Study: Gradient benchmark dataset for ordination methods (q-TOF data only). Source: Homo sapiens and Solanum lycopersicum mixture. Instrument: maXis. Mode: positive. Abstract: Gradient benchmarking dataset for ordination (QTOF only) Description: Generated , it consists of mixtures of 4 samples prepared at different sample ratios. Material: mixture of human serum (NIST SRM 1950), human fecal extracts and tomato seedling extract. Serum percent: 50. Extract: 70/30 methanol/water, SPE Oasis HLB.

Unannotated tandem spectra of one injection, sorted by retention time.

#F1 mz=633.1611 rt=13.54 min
109.0983  25
163.1478  26
203.0184  38
223.0665  100
224.0629  42
226.0426  33
227.0458  48
255.0877  38
285.0097  29
299.0626  38
301.0627  65
301.2178  26
355.0752  39
357.0728  52
361.0101  27
373.0892  33
631.4464  29

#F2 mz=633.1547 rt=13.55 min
223.0656  5
224.0685  4
225.0455  7
226.0428  3
227.0484  3
285.0132  7
286.0130  2
287.0070  4
299.0601  5
300.0646  3
301.0598  8
302.0604  3
355.0784  3
356.0666  5
357.0668  11
358.0667  6
361.0291  6
633.1493  100

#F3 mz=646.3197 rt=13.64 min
115.9637  55
117.9597  23
133.9760  28
156.9913  32
158.9883  18
195.9212  26
213.9322  73
215.9238  22
231.9410  100
233.9330  24
236.9480  42
238.9472  19
254.9585  12
397.2342  14
423.2498  11
425.2693  13
454.2919  13
456.3004  11

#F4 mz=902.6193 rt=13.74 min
149.1312  2
215.1786  2
236.0923  2
321.2557  7
339.2680  14
340.2705  3
357.2807  9
490.2929  3
492.3107  100
493.3152  34
494.3176  8
510.3210  5
511.3295  4
848.5829  4
849.5793  4
866.5865  4
884.6033  2

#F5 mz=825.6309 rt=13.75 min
184.0702  5
201.1646  5
215.1778  3
221.1513  3
227.1779  3
241.1950  3
288.2027  5
301.2115  3
339.2651  4
357.2738  16
358.2841  3
363.1786  3
379.2971  5
397.3098  100
398.3176  25
399.3112  5
415.3220  4
771.5948  5

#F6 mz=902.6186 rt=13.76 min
236.0926  2
321.2575  5
339.2692  14
340.2735  4
357.2782  9
492.3115  100
493.3140  35
494.3188  8
510.3205  4
848.5861  3
866.5898  3
884.6050  2
902.6154  2

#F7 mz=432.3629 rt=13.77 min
123.1159  2
135.0812  6
149.0609  2
151.0751  22
152.0830  13
163.0763  2
163.1131  3
164.0845  25
165.0878  3
173.1006  3
175.0771  2
176.0819  3
177.0905  5
189.0908  14
191.1064  100
192.1103  11
203.1075  5
295.2991  3

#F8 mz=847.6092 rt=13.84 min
161.1331  7
184.0706  7
194.9984  15
196.0781  5
261.1707  5
338.2961  5
397.3001  7
407.1652  7
451.2419  5
847.6066  100

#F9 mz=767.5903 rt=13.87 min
125.0010  4
184.0733  51
185.0765  4
207.1046  5
215.1794  6
221.1600  5
235.1639  4
261.1784  5
311.2760  5
321.2649  4
339.2705  8
357.2122  4
357.2794  100
358.2816  37
359.2857  6
465.2898  4
714.5474  5
765.5280  4

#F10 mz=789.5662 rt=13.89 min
184.0730  100
185.0774  5
786.5918  3
787.6020  2
789.5621  39

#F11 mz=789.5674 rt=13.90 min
125.0007  2
184.0734  65
185.0778  5
186.0797  2
358.2771  2
397.2708  5
415.2829  4
416.2877  2
786.5970  3
787.5933  2
789.5638  100

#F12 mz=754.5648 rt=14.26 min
184.0744  100
193.1093  3
195.0664  3
200.9741  3
209.0809  3
313.2767  4
340.2622  3
342.2749  15
343.2849  5
362.9859  3
421.3282  3
680.5306  3
752.5574  7
